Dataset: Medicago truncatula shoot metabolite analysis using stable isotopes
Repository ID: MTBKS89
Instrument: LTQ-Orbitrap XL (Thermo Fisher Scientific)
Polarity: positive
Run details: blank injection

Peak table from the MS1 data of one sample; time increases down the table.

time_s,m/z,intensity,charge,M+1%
1047,171.152,9.5e3,-,-
1047,449.360,9.5e3,-,-
1055,192.945,1.2e4,-,-
1060,193.131,1.4e4,-,-
1060,134.036,9.4e3,-,-
1060,394.301,9.3e3,-,-
1062,215.126,2.0e4,-,-
1062,112.018,1.7e4,-,-
1062,393.292,1.6e4,-,-
1064,173.079,3.8e4,-,-
1069,213.018,3.7e4,-,-
1072,464.374,3.6e4,1,23
1072,200.972,3.1e4,-,-
1072,190.980,2.3e4,-,-
1072,149.953,2.0e4,-,-
1072,102.128,1.7e4,-,-
1072,230.983,1.7e4,-,-
1072,132.102,1.2e4,-,-
1072,200.344,1.1e4,-,-
1072,510.294,1.1e4,-,-
1072,397.191,9.4e3,-,-
1074,240.181,2.3e4,-,-
1074,225.996,1.3e4,-,-
1074,171.102,1.0e4,-,-
1074,492.390,8.9e3,-,-
1076,472.436,2.3e4,-,-
1076,152.128,1.2e4,-,-
1079,145.068,1.1e4,-,-
1084,288.921,1.2e4,-,-
1084,334.295,1.0e4,-,-
1093,178.134,1.9e4,-,-
1098,262.636,3.0e4,-,-
1098,272.151,9.1e3,-,-
1103,314.181,2.1e4,-,-
1103,342.213,1.9e4,-,-
1105,210.964,3.3e4,-,-
1107,296.243,1.2e4,-,-
1119,176.014,2.2e4,-,-
1122,104.030,1.4e4,-,-
1122,195.084,1.1e4,-,-
1127,246.170,3.5e4,-,-
1127,298.222,1.3e4,-,-
1129,187.960,1.0e4,-,-
1129,253.165,1.0e4,-,-
1131,270.191,1.0e4,-,-
1131,275.147,9.7e3,-,-
1131,273.955,9.3e3,-,-
1134,149.953,1.3e4,-,-
1134,195.092,9.6e3,-,-
1134,143.040,9.3e3,-,-
1136,200.343,1.4e4,-,-
1136,172.977,1.0e4,-,-
1136,215.158,9.0e3,-,-
1138,288.921,1.0e4,-,-
1141,201.112,1.1e4,-,-
1148,349.183,4.1e4,-,-
1155,167.015,1.5e4,-,-
1155,195.084,1.2e4,-,-
1158,187.960,1.2e4,-,-
1158,254.100,1.1e4,-,-
1160,202.014,1.7e4,-,-
1165,358.207,3.1e4,-,-
1165,386.239,1.1e4,-,-
1169,256.146,1.4e4,-,-
1169,185.006,9.6e3,-,-
1174,577.204,9.1e3,-,-
1176,195.084,1.3e4,-,-
1179,114.091,3.1e4,-,-
1179,149.953,1.5e4,-,-
1179,230.983,1.4e4,-,-
1179,178.561,1.0e4,-,-
1179,186.981,8.9e3,-,-
1181,223.154,9.1e3,-,-
1188,156.102,2.2e4,-,-
1195,314.217,2.9e4,-,-
1195,297.191,1.1e4,-,-
1198,393.210,3.0e4,-,-
1198,416.286,2.3e4,-,-
1205,577.086,9.4e3,-,-
1210,200.338,1.3e4,-,-
1212,160.133,3.8e4,-,-
1212,225.030,1.2e4,-,-
1214,402.234,2.6e4,-,-
1219,270.634,2.3e4,2,40
1219,202.044,1.1e4,-,-
1222,187.960,1.1e4,-,-
1222,272.201,9.1e3,-,-
1226,248.143,1.6e4,-,-
1226,288.922,9.9e3,-,-
1238,190.980,2.9e4,-,-
1238,149.953,1.9e4,-,-
1238,100.510,1.6e4,-,-
1238,181.988,1.5e4,-,-
1238,397.191,9.8e3,-,-
1238,259.050,9.3e3,-,-
1243,358.244,2.0e4,-,-
1243,228.084,1.7e4,-,-
1250,159.006,1.7e4,-,-
1250,200.334,1.2e4,-,-
1253,268.116,1.4e4,-,-
1253,159.084,1.4e4,-,-
1253,134.992,1.0e4,-,-
1255,446.260,2.7e4,-,-
1255,210.170,2.7e4,-,-
1257,195.085,1.6e4,-,-
1262,334.223,2.2e4,-,-
1262,232.154,1.6e4,-,-
1269,178.561,1.0e4,-,-
1271,190.980,2.0e4,-,-
1271,223.013,1.6e4,-,-
1276,304.212,2.5e4,-,-
1276,125.988,1.0e4,-,-
1279,138.091,1.0e4,-,-
1288,267.120,1.5e4,-,-
1288,149.953,9.7e3,-,-
1290,490.286,1.9e4,-,-
1293,328.233,2.6e4,-,-
1293,311.207,1.1e4,-,-
1295,393.298,3.7e4,-,-
1295,333.189,8.9e3,-,-
1307,195.091,1.1e4,-,-
1310,201.112,1.0e4,-,-
1310,111.117,1.0e4,-,-
1312,190.979,2.4e4,-,-
1312,187.960,1.3e4,-,-
1312,259.050,9.0e3,-,-
1314,179.064,2.1e4,-,-
1314,234.134,1.3e4,-,-
1314,577.146,8.8e3,-,-
1322,258.131,1.1e4,-,-
1322,200.332,1.1e4,-,-
1324,260.186,1.2e4,-,-
1326,304.212,2.5e4,-,-
1329,262.165,3.2e4,-,-
1329,199.975,2.4e4,-,-
1329,212.118,1.9e4,-,-
1329,259.152,1.1e4,-,-
1329,834.238,8.8e3,-,-
1331,245.138,2.4e4,-,-
1331,372.259,2.1e4,-,-
1331,237.170,1.9e4,-,-
1331,323.240,9.5e3,-,-
1341,231.159,9.2e3,-,-
1346,130.008,2.5e4,-,-
1346,278.100,1.1e4,-,-
1348,112.018,3.4e4,-,-
1348,181.988,2.8e4,-,-
1348,132.102,2.4e4,-,-
1348,128.951,2.4e4,-,-
1348,204.967,2.4e4,-,-
1348,195.994,2.3e4,-,-
1348,184.961,2.3e4,-,-
1348,100.510,2.1e4,-,-
1348,346.223,2.0e4,-,-
1348,233.967,1.9e4,-,-
1348,172.019,1.9e4,-,-
1348,288.920,1.9e4,-,-
1348,242.035,1.7e4,-,-
1348,154.967,1.6e4,-,-
1348,169.977,1.6e4,-,-
1348,200.334,1.5e4,-,-
1348,156.966,1.4e4,-,-
1348,253.141,1.4e4,-,-
1348,318.228,1.4e4,-,-
1348,133.007,1.2e4,-,-
1348,191.041,1.1e4,-,-
1348,176.972,1.1e4,-,-
1348,330.204,1.1e4,-,-
1348,201.993,1.0e4,-,-
1348,304.206,9.7e3,-,-
1348,311.944,9.2e3,-,-
1350,290.160,3.6e4,-,-
1350,295.115,1.5e4,-,-
1350,215.110,9.1e3,-,-
1353,294.222,1.4e4,-,-
1353,416.249,1.4e4,-,-
1353,273.133,1.2e4,-,-
1358,465.362,9.1e3,-,-
1358,272.151,8.9e3,-,-
1360,167.015,1.2e4,-,-
1362,230.140,3.7e4,-,-
1365,577.268,9.2e3,-,-
1367,290.191,1.3e4,-,-
1367,416.286,9.8e3,-,-
1370,298.162,1.3e4,-,-
1372,247.154,1.2e4,-,-
1374,269.136,2.0e4,-,-
1377,652.412,3.7e4,-,-
1377,292.212,2.2e4,-,-
1384,169.086,1.7e4,-,-
1386,227.176,1.2e4,-,-
1386,222.999,1.0e4,-,-
1391,260.149,1.3e4,-,-
1391,187.096,9.3e3,-,-
1394,171.102,1.1e4,-,-
1396,111.039,3.9e4,-,-
1396,243.123,1.4e4,-,-
1396,740.523,1.2e4,1,56
1398,283.115,2.0e4,-,-
1403,232.170,1.3e4,-,-
1403,576.903,9.2e3,-,-
1406,256.116,3.1e4,-,-
1406,195.091,1.3e4,-,-
1408,229.142,1.0e4,-,-
1408,201.112,8.9e3,-,-
1413,174.042,1.2e4,-,-
1415,336.238,1.5e4,-,-
1418,173.099,1.3e4,-,-
1418,264.084,1.2e4,-,-
1420,148.052,1.7e4,-,-
1420,136.544,1.2e4,-,-
1420,716.523,9.8e3,-,-
1422,280.206,1.9e4,-,-
1422,182.190,1.8e4,-,-
1422,201.112,9.3e3,-,-
1422,255.159,9.1e3,-,-
1425,157.086,9.9e3,-,-
1425,158.096,9.1e3,-,-
1430,386.275,1.3e4,-,-
1430,307.195,1.3e4,-,-
1430,366.176,1.2e4,-,-
1432,401.262,3.2e4,-,-
1435,278.190,2.2e4,-,-
1435,248.149,9.1e3,-,-
1437,200.330,1.4e4,-,-
1437,209.117,1.0e4,-,-
1437,306.228,9.3e3,-,-
1437,272.186,8.9e3,-,-
1439,200.996,9.8e3,-,-
1442,258.170,2.2e4,-,-
1442,213.112,2.0e4,-,-
1444,266.160,2.3e4,-,-
1444,292.176,1.6e4,-,-
1444,231.123,1.2e4,-,-
1449,224.143,3.2e4,1,22
1449,266.190,2.3e4,-,-
1452,292.206,1.7e4,-,-
1452,227.954,1.5e4,-,-
1452,195.085,1.4e4,-,-
1452,171.152,1.0e4,-,-
1454,852.560,1.5e4,-,-
1454,576.957,1.0e4,-,-
1464,264.175,2.7e4,-,-
1464,172.133,2.1e4,-,-
1464,217.191,9.3e3,-,-
1466,296.243,1.1e4,-,-
1473,252.054,2.1e4,-,-
1478,245.138,1.4e4,-,-
1478,271.153,1.2e4,-,-
1478,249.170,1.1e4,-,-
1481,217.105,1.5e4,-,-
1481,279.093,1.5e4,-,-
1483,314.196,1.5e4,-,-
1485,184.961,4.1e4,-,-
1485,119.014,3.9e4,-,-
1485,167.053,3.8e4,-,-
1485,145.035,3.6e4,-,-
1485,223.988,3.6e4,-,-
1485,181.986,3.5e4,-,-
1485,196.085,3.3e4,-,-
1485,181.988,3.2e4,-,-
1485,204.967,2.8e4,-,-
1485,100.510,2.7e4,-,-
1485,233.967,2.7e4,-,-
1485,169.977,2.5e4,-,-
1485,138.066,2.4e4,-,-
1485,289.043,2.4e4,-,-
1485,156.966,2.3e4,-,-
1485,171.035,2.3e4,-,-
1485,232.980,2.3e4,-,-
1485,144.982,2.1e4,-,-
1485,242.035,1.9e4,-,-
1485,133.007,1.8e4,-,-
1485,288.920,1.8e4,-,-
1485,322.223,1.5e4,-,-
1485,182.962,1.4e4,-,-
1485,151.112,1.2e4,-,-
1485,195.083,1.0e4,-,-
1485,188.619,9.9e3,-,-
1485,188.627,9.3e3,-,-
1485,188.629,9.2e3,-,-
1485,392.264,9.1e3,-,-
1485,188.634,8.9e3,-,-
1488,334.222,2.9e4,-,-
1490,255.122,1.1e4,-,-
1492,127.112,8.9e3,-,-
1497,308.207,1.7e4,-,-
1497,289.165,1.5e4,-,-
1499,285.131,1.8e4,-,-
1499,200.321,1.3e4,-,-
1499,295.211,1.0e4,-,-
1502,833.241,1.2e4,-,-
1502,165.113,9.7e3,-,-
1502,576.905,9.5e3,-,-
1504,309.131,1.9e4,-,-
1506,300.181,1.7e4,-,-
1509,272.186,1.4e4,-,-
1509,187.959,1.1e4,-,-
1511,222.128,1.6e4,-,-
1511,352.197,1.5e4,-,-
1513,464.359,3.4e4,-,-
1513,202.144,2.9e4,-,-
1513,194.118,2.2e4,-,-
1513,200.324,1.5e4,-,-
1513,308.237,1.1e4,-,-
1513,195.084,1.0e4,-,-
1516,260.143,1.4e4,-,-
1518,266.160,2.4e4,-,-
1521,271.115,3.1e4,-,-
1521,244.191,9.9e3,-,-
1521,338.217,8.9e3,-,-
1523,280.175,1.3e4,-,-
1526,324.202,3.2e4,1,21
1528,192.945,1.1e4,-,-
1533,242.100,2.9e4,-,-
1533,367.194,1.2e4,-,-
1533,366.212,9.6e3,-,-
1535,577.368,1.9e4,-,-
1535,165.113,1.0e4,-,-
1535,237.925,1.0e4,-,-
1537,243.121,1.3e4,-,-
1537,238.165,1.1e4,-,-
1537,740.544,9.1e3,-,-
1540,766.560,1.8e4,1,47
1540,221.138,1.0e4,-,-
1542,270.131,2.8e4,-,-
1542,316.212,1.5e4,-,-
1542,200.323,1.3e4,-,-
1542,306.264,1.0e4,-,-
1542,103.095,9.8e3,-,-
1542,394.302,9.5e3,-,-
1542,382.243,9.3e3,-,-
1545,187.115,1.1e4,-,-
1549,338.217,1.4e4,-,-
1549,253.143,1.0e4,-,-
1549,366.249,9.5e3,-,-
1552,252.046,2.5e4,-,-
1552,306.999,1.4e4,-,-
1552,302.020,1.0e4,-,-
1554,149.045,1.9e4,-,-
1554,132.523,1.2e4,-,-
1554,144.031,1.2e4,-,-
1557,313.162,1.4e4,-,-
1559,274.201,3.7e4,1,17
1559,211.133,2.1e4,-,-
1559,447.332,1.1e4,-,-
1559,246.128,9.2e3,-,-
1562,577.519,1.0e4,-,-
1562,102.532,9.6e3,-,-
1562,267.268,8.9e3,-,-
1564,272.149,1.7e4,-,-
1566,300.181,2.8e4,-,-
1566,183.102,2.1e4,-,-
1566,368.228,1.3e4,-,-
1566,340.197,1.1e4,-,-
1569,218.139,1.5e4,-,-
1571,246.170,2.9e4,-,-
1571,236.143,2.8e4,-,-
1571,201.112,1.6e4,-,-
1571,201.131,9.5e3,-,-
1571,225.112,8.8e3,-,-
1574,314.196,1.3e4,-,-
1579,105.042,1.1e4,-,-
1579,287.149,1.0e4,-,-
1581,284.147,2.1e4,-,-
1581,171.102,1.8e4,-,-
1581,488.271,1.7e4,-,-
1581,230.175,1.1e4,-,-
1581,289.165,1.1e4,-,-
1583,143.552,4.0e4,-,-
1583,268.086,2.5e4,-,-
1583,313.177,1.9e4,-,-
1583,314.091,1.7e4,-,-
1583,255.122,1.1e4,-,-
1586,329.157,3.3e4,-,-
1586,233.138,1.9e4,-,-
1586,478.975,1.4e4,-,-
1586,576.987,9.4e3,-,-
1588,253.143,9.3e3,-,-
1591,252.175,3.0e4,-,-
1598,185.115,3.6e4,-,-
1600,200.318,1.3e4,-,-
1600,289.238,1.2e4,-,-
1602,250.159,2.9e4,-,-
1602,139.018,1.5e4,-,-
1605,187.003,1.5e4,-,-
1605,193.086,9.8e3,-,-
1607,279.120,2.0e4,-,-
1607,167.015,9.2e3,-,-
1610,152.017,9.0e3,-,-
1614,537.677,1.8e4,-,-
1614,234.090,1.3e4,-,-
1614,906.260,1.1e4,-,-
1614,367.194,9.8e3,-,-
1617,425.197,9.8e3,-,-
1617,197.129,9.0e3,-,-
1622,185.117,1.5e4,-,-
1622,288.217,9.4e3,-,-
1622,344.207,9.0e3,-,-
1624,257.138,2.0e4,-,-
